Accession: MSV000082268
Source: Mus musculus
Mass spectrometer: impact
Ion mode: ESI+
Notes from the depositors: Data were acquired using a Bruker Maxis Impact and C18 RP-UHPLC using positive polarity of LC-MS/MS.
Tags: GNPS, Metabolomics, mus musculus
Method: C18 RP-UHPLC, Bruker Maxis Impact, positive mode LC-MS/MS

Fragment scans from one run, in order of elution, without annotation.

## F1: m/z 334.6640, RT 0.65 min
{"mass": [70.0656, 84.0815, 104.0513, 110.0704, 111.0727, 127.0854, 129.1010, 130.0839, 136.0765, 146.0614, 147.1157, 149.0137, 204.1332, 215.1417, 230.1134, 235.1208, 237.1223, 261.1539, 274.1301, 311.1187],
 "ab": [65, 156, 108, 999, 52, 81, 116, 120, 124, 60, 128, 74, 181, 49, 45, 73, 44, 184, 79, 55]}

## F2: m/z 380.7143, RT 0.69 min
{"mass": [136.0612, 145.0969, 162.0775, 188.0565, 192.0518, 206.0669, 234.0623, 252.0726, 253.0753],
 "ab": [159, 38, 228, 135, 159, 107, 184, 999, 46]}

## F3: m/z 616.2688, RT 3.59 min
{"mass": [86.0949, 110.0694, 120.0793, 127.0892, 130.0867, 136.0737, 155.0818, 173.1262, 175.1229, 177.0277, 199.1810, 200.1849, 215.1402, 228.1364, 229.1552, 231.0452, 244.1669, 259.1395, 276.1682, 302.1510, 393.9729, 423.2357, 424.2336, 455.9886, 475.9953, 477.9890, 540.0037, 558.0229, 595.2845],
 "ab": [423, 460, 646, 233, 248, 360, 561, 260, 362, 253, 649, 248, 214, 185, 542, 394, 185, 224, 343, 780, 211, 379, 241, 304, 187, 374, 999, 319, 190]}

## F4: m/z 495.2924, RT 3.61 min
{"mass": [86.0953, 110.0717, 120.0812, 121.0833, 129.1025, 130.0871, 136.0746, 141.1004, 143.1196, 147.1115, 156.0997, 175.1205, 177.1023, 186.0880, 186.1236, 187.1092, 187.1435, 199.1810, 200.1378, 201.1229, 204.1321, 213.0849, 215.1374, 217.0821, 217.1383, 219.1483, 220.1553, 228.1347, 233.1636, 243.1361, 247.1452, 261.1587, 279.1680, 315.1698, 372.1880, 389.2173],
 "ab": [243, 78, 999, 79, 165, 70, 259, 67, 51, 61, 78, 136, 62, 52, 57, 106, 149, 56, 112, 291, 60, 52, 151, 63, 59, 76, 65, 139, 230, 63, 75, 100, 63, 59, 54, 149]}

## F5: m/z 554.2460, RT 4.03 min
{"mass": [120.0806, 126.0214, 319.2476, 337.2524, 462.2670, 463.2687, 500.2154, 518.2246, 519.2325, 536.2351, 537.2371, 538.2411, 545.2388, 545.7431, 546.2429, 552.2648, 554.2461],
 "ab": [9, 21, 15, 17, 37, 12, 10, 49, 16, 277, 81, 21, 22, 9, 15, 9, 999]}

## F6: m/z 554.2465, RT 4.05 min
{"mass": [120.0802, 126.0212, 249.1219, 277.1178, 355.2627, 462.2655, 463.2708, 480.2769, 500.2087, 518.2291, 519.2295, 536.2336, 536.7455, 537.2382, 538.2429, 545.2433, 554.2461],
 "ab": [11, 11, 17, 11, 11, 27, 12, 10, 12, 41, 18, 297, 9, 103, 32, 18, 999]}

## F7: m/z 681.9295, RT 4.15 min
{"mass": [70.0669, 86.0961, 126.0206, 129.1007, 147.1141, 157.0976, 167.0788, 208.0618, 209.1324, 212.1058, 213.1601, 215.1366, 215.1669, 227.1427, 227.1764, 244.1665, 298.1774, 319.2401, 320.2481, 325.1866, 337.2538, 338.2567, 357.2523, 453.2427, 462.2682, 463.2699, 464.2719, 465.2654, 480.2757, 481.2811, 525.2892, 546.8405, 547.3462, 547.8442, 622.0237, 623.3537],
 "ab": [49, 97, 171, 127, 58, 45, 48, 55, 67, 80, 47, 42, 41, 113, 52, 256, 40, 120, 60, 81, 444, 193, 41, 48, 999, 856, 218, 61, 93, 121, 56, 161, 99, 64, 74, 58]}

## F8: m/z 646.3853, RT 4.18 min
{"mass": [86.0972, 120.0786, 169.0983, 169.1339, 199.1794, 215.1383, 216.1384, 227.1757, 230.0749, 268.1644, 286.1796, 287.1786, 295.2386, 301.1167, 343.1586, 382.2092, 479.2221, 497.2360, 498.2374, 551.2393, 552.2311, 553.2364, 554.2383, 568.2039, 568.2779, 570.2391, 644.3330],
 "ab": [55, 69, 69, 43, 202, 999, 100, 265, 62, 123, 124, 51, 46, 110, 58, 109, 62, 205, 45, 45, 390, 89, 74, 44, 86, 60, 45]}

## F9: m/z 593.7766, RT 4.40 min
{"mass": [101.0715, 104.0524, 120.0801, 121.0834, 132.1024, 136.0739, 173.1292, 174.1317, 201.1231, 230.1307, 231.0596, 231.1155, 235.1077, 247.0746, 263.1017, 276.1356, 279.1734, 332.1201, 332.1629, 362.1036, 378.1264, 449.1658, 461.1709, 481.1756, 509.1760, 518.2258, 536.2458, 554.2470, 555.2502, 560.2305, 562.2255, 572.1665, 572.2569, 573.2571, 574.2615, 580.2152],
 "ab": [42, 131, 611, 80, 85, 30, 468, 34, 210, 32, 34, 41, 41, 65, 76, 31, 110, 30, 59, 265, 83, 37, 40, 61, 49, 34, 42, 265, 84, 31, 73, 31, 999, 274, 100, 48]}

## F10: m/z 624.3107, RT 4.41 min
{"mass": [477.9891, 540.0074, 558.0162, 622.0294],
 "ab": [37, 102, 34, 999]}

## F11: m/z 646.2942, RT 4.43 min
{"mass": [117.0688, 136.0740, 151.0757, 243.1319, 289.1750, 554.2463, 555.2458, 556.2511, 572.2529, 573.2618],
 "ab": [43, 38, 88, 37, 32, 999, 329, 77, 102, 72]}

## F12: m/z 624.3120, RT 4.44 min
{"mass": [477.9899, 540.0068, 558.0176, 622.0289],
 "ab": [37, 101, 34, 999]}

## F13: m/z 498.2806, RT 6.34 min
{"mass": [88.0384, 98.9845, 109.0995, 155.0104, 173.0194, 239.2322, 313.2744, 314.2778, 315.2790, 326.2693, 327.2741],
 "ab": [46, 63, 34, 80, 147, 35, 999, 207, 35, 85, 31]}

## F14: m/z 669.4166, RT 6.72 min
{"mass": [666.4692, 669.4183],
 "ab": [14, 999]}

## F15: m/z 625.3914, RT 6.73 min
{"mass": [477.9909, 540.0040, 558.0167, 622.0281, 623.0309, 625.3926],
 "ab": [49, 107, 41, 999, 217, 316]}

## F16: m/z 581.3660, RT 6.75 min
{"mass": [367.3375, 581.3674],
 "ab": [30, 999]}

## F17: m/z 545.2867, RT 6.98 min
{"mass": [88.0377, 120.9645, 154.9414, 176.9911, 195.0027, 207.9983, 210.9645, 228.9780, 308.9447, 326.9569, 341.3057, 342.3088, 354.3004, 381.2979, 443.2529, 444.2575, 459.2202, 461.2637, 462.2660, 477.2293, 478.2291, 495.2389, 496.2392, 513.2557, 534.2416],
 "ab": [57, 106, 46, 73, 155, 236, 38, 71, 35, 38, 999, 276, 45, 48, 246, 61, 51, 853, 169, 362, 52, 193, 75, 39, 45]}

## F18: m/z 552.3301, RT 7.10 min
{"mass": [88.0386, 95.0855, 98.9836, 135.1180, 155.0103, 173.0246, 275.2726, 293.2861, 367.3217, 368.3245, 369.3299, 380.3152, 381.3214],
 "ab": [57, 46, 36, 35, 120, 81, 33, 125, 999, 297, 45, 139, 48]}

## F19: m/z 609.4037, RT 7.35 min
{"mass": [151.0749, 152.0809, 165.0919, 166.0930, 175.0755, 191.1061, 192.1124, 216.0794, 217.0876, 247.0942, 291.0839, 498.3653, 499.3754],
 "ab": [999, 67, 290, 196, 241, 128, 47, 42, 173, 104, 141, 104, 48]}

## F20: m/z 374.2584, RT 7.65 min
{"mass": [95.0845, 109.1022, 131.0012, 149.0108, 167.0222, 197.1188, 263.2333, 319.1952, 320.1982, 337.2049, 337.2674, 338.2092, 355.2146],
 "ab": [79, 35, 192, 232, 140, 70, 50, 196, 44, 999, 35, 237, 144]}

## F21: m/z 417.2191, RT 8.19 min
{"mass": [98.9750, 116.9861, 325.2165, 326.2197],
 "ab": [32, 42, 999, 215]}

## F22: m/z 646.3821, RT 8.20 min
{"mass": [161.0596, 175.1119, 177.0917, 205.0857, 217.1225, 218.1259, 261.1491, 262.1513, 325.2165, 326.2202, 327.2234, 367.2276, 391.2263],
 "ab": [230, 64, 53, 31, 999, 157, 527, 77, 961, 220, 32, 54, 31]}

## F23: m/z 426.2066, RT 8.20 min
{"mass": [325.2166, 326.2207, 327.2194, 336.1000, 338.0974, 339.0992, 340.0991],
 "ab": [999, 270, 47, 30, 308, 76, 45]}

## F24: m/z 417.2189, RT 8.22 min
{"mass": [134.9991, 175.1123, 325.2161, 326.2229],
 "ab": [62, 65, 999, 299]}

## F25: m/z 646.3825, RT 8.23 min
{"mass": [161.0592, 175.1123, 177.0870, 217.1224, 218.1263, 261.1490, 262.1565, 325.2174, 326.2207, 367.2249],
 "ab": [244, 105, 59, 999, 211, 581, 131, 931, 272, 45]}

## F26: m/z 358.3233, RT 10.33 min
{"mass": [115.9624, 133.9749, 161.0992, 203.1424, 205.1602, 217.1612, 219.1751, 220.1806, 245.1923, 273.2227, 343.2990],
 "ab": [67, 59, 108, 235, 111, 61, 999, 105, 64, 173, 253]}

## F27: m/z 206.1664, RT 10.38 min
{"mass": [147.0781, 163.1123, 175.1103, 176.1159, 191.1437, 192.1446],
 "ab": [56, 126, 137, 49, 999, 133]}

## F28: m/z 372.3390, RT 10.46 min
{"mass": [175.1133, 217.1595, 233.1903, 234.1938, 235.2006],
 "ab": [37, 269, 999, 160, 35]}

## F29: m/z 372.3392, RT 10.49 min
{"mass": [175.1093, 177.1292, 217.1585, 218.1644, 233.1904, 234.1943],
 "ab": [62, 93, 315, 55, 999, 190]}

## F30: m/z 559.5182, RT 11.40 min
{"mass": [158.9593, 559.5174],
 "ab": [109, 999]}
